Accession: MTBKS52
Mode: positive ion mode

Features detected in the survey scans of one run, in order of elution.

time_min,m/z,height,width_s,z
7.04,145.936,1.5e1,4,-
7.04,156.965,1.5e1,7,-
7.04,149.955,9.1e0,5,-
7.04,115.966,1.9e1,6,-
7.04,114.973,1.2e1,6,-
7.04,111.521,1.0e1,10,-
7.07,714.080,1.4e1,4,-
7.08,330.078,2.2e1,3,-
7.10,111.983,2.0e1,3,-
7.10,156.971,1.3e1,4,-
7.11,186.958,4.5e1,10,-
7.12,139.994,1.5e1,4,-
7.13,117.965,1.1e1,9,-
7.15,360.278,4.2e1,5,-
7.15,213.149,2.8e1,6,-
7.15,196.147,3.2e1,3,-
7.15,362.141,1.2e1,6,-
7.15,682.417,1.0e1,3,-
7.16,708.383,3.5e1,3,-
7.16,235.169,2.9e1,5,-
7.16,505.360,2.8e1,5,-
7.16,384.148,2.7e1,6,-
7.16,133.102,2.4e1,5,-
7.16,311.224,2.3e1,4,-
7.16,135.116,2.3e1,4,-
7.16,764.298,2.0e1,4,-
7.16,1091.508,1.8e1,2,-
7.16,346.256,1.8e1,6,-
7.16,692.357,1.7e1,4,-
7.16,695.395,1.4e1,3,-
7.17,307.089,5.1e1,6,-
7.17,715.381,5.0e1,4,1
7.17,257.191,3.7e1,6,-
7.17,267.067,3.7e1,7,-
7.17,159.116,3.1e1,4,-
7.17,235.174,2.7e1,3,-
7.17,382.142,1.6e1,4,-
7.17,171.106,1.4e1,4,-
7.18,374.292,4.4e1,3,-
7.18,159.121,3.4e1,8,-
7.18,764.286,1.5e1,4,-
7.18,382.155,1.4e1,5,-
7.18,163.044,1.0e1,4,-
7.18,107.088,1.0e1,5,-
7.18,733.358,1.0e1,3,-
7.19,387.148,3.5e1,4,-
7.20,111.519,9.1e0,2,-
7.22,171.995,2.0e1,4,-
7.22,169.984,1.6e1,9,-
7.23,115.968,1.6e1,6,-
7.24,154.990,1.9e1,4,-
7.24,603.277,1.2e1,5,-
7.24,126.967,9.7e0,6,-
7.25,186.960,4.8e1,9,-
7.26,157.998,1.1e1,4,-
7.27,112.964,1.4e1,5,-
7.29,111.988,2.6e1,4,-
7.29,145.934,1.5e1,4,-
7.30,154.993,2.2e1,6,-
7.31,156.967,1.1e1,9,-
7.31,102.033,9.1e0,3,-
7.31,241.888,2.3e1,9,-
7.33,236.937,1.3e1,4,-
7.34,159.970,1.2e1,4,-
7.34,117.936,1.1e1,6,-
7.35,112.959,2.0e1,14,-
7.41,112.016,4.3e1,25,-
7.42,114.975,1.4e1,5,-
7.43,171.995,1.6e1,11,-
7.43,139.991,1.6e1,6,-
7.43,396.220,9.1e0,3,-
7.44,184.994,1.0e1,3,-
7.45,141.962,4.2e1,14,-
7.45,169.979,2.2e1,12,-
7.45,159.962,1.7e1,4,-
7.48,182.963,1.2e1,3,-
7.48,186.960,4.7e1,18,-
7.50,100.509,2.1e1,7,-
7.50,184.988,1.2e1,5,-
7.50,139.028,9.1e0,5,-
7.51,139.988,1.9e1,15,-
7.52,147.120,2.3e1,6,-
7.52,154.989,1.8e1,8,-
7.53,323.083,2.1e1,4,-
7.53,100.506,1.2e1,7,-
7.55,165.129,3.0e1,9,-
7.55,613.313,2.2e1,7,-
7.55,159.973,1.3e1,6,-
7.56,696.390,1.4e1,7,-
7.57,159.118,3.7e1,7,-
7.57,167.143,2.0e1,3,-
7.57,426.174,1.8e1,4,-
7.57,253.073,1.5e1,4,-
7.57,710.413,1.0e1,6,-
7.58,362.293,4.4e1,8,-
7.58,177.128,4.1e1,8,-
7.58,308.096,3.1e1,6,-
7.58,389.167,3.1e1,7,-
7.58,367.156,3.0e1,4,-
7.58,386.173,2.5e1,5,-
7.58,171.102,1.7e1,7,-
7.58,384.165,1.5e1,3,-
7.58,607.462,1.3e1,3,-
7.59,507.370,3.7e1,5,-
7.59,139.023,9.1e0,4,-
7.59,278.221,4.6e1,9,-
7.59,279.228,9.5e0,3,-
7.60,720.405,1.8e1,5,-
7.60,151.114,1.8e1,6,-
7.60,697.397,1.2e1,5,-
7.60,377.306,9.1e0,4,-
7.61,267.069,4.9e1,7,-
7.61,719.413,4.3e1,6,-
7.61,196.141,3.1e1,6,-
7.61,135.118,2.4e1,8,-
7.61,685.451,2.3e1,7,-
7.61,712.400,2.2e1,6,-
7.61,384.158,1.3e1,2,-
7.61,667.219,9.1e0,4,-
7.62,213.148,4.4e1,7,-
7.62,684.479,2.6e1,5,-
7.62,348.278,2.1e1,5,-
7.62,167.149,1.6e1,3,-
7.62,1098.570,1.6e1,6,-
7.62,780.322,1.0e1,5,-
7.63,133.102,2.3e1,9,-
7.63,107.088,1.1e1,6,-
7.63,253.087,9.5e0,6,-
7.64,599.327,4.4e1,3,-
7.65,601.333,2.5e1,3,-
7.68,237.147,2.5e1,3,-
7.69,271.088,3.8e1,5,-
7.69,273.075,2.0e1,3,-
7.69,159.965,1.5e1,9,-
7.69,119.086,1.4e1,7,-
7.69,121.103,1.1e1,6,-
7.69,109.104,9.6e0,7,-
7.70,483.241,3.2e1,5,-
7.70,143.960,1.5e1,9,-
7.70,182.979,1.6e1,2,-
7.71,180.146,2.7e1,5,-
7.71,268.077,1.6e1,4,-
7.72,271.083,3.5e1,7,-
7.72,280.091,1.4e1,4,-
7.72,171.995,1.4e1,5,-
7.72,310.096,1.3e1,4,-
7.72,227.134,1.2e1,4,-
7.75,169.977,1.5e1,4,-
7.75,114.971,1.0e1,11,-
7.76,186.959,5.1e1,21,-
7.76,171.999,1.4e1,4,-
7.79,100.508,2.0e1,13,-
7.81,112.959,1.8e1,8,-
7.82,169.980,2.3e1,5,-
7.85,111.983,2.9e1,20,-
7.86,114.974,1.3e1,13,-
7.88,186.963,4.6e1,5,-
7.88,139.997,1.2e1,4,-
7.90,143.963,1.5e1,10,-
7.90,139.991,1.4e1,9,-
7.90,608.316,1.1e1,3,-
7.91,154.996,1.5e1,6,-
7.91,113.018,1.2e1,4,-
7.91,567.326,4.9e1,4,-
7.92,257.225,1.2e1,5,-
7.93,639.243,2.9e1,4,-
7.93,485.288,1.0e1,5,-
7.94,140.991,1.1e1,3,-
7.94,258.893,1.1e1,5,-
7.95,531.299,3.1e1,5,-
7.95,608.321,1.2e1,8,-
7.95,158.008,9.1e0,11,-
7.97,551.319,1.3e1,6,-
7.98,112.957,1.3e1,4,-
7.99,169.980,1.9e1,6,-
8.00,301.254,2.6e1,4,-
8.00,641.258,1.1e1,4,-
8.01,639.248,1.7e1,4,-
8.01,154.998,1.2e1,3,-
8.02,145.934,1.5e1,4,-
8.02,117.963,1.0e1,7,-
8.02,547.292,1.6e1,3,-
8.03,112.960,1.2e1,4,-
8.05,115.966,2.4e1,11,-
8.05,236.945,9.1e0,7,-
8.06,141.960,4.4e1,10,-
8.08,156.971,1.8e1,2,-
8.08,100.508,1.5e1,6,-
8.09,186.958,4.5e1,7,-
8.10,110.019,3.0e1,16,-
8.13,113.015,1.2e1,4,-
8.13,117.966,1.0e1,7,-
8.14,156.966,1.0e1,4,-
8.15,139.990,1.8e1,7,-
8.15,112.962,1.5e1,5,-
8.16,143.961,2.2e1,5,-
8.16,100.510,2.1e1,13,-
8.17,171.993,1.9e1,4,-
8.17,241.888,1.4e1,16,-
8.19,186.961,4.7e1,4,-
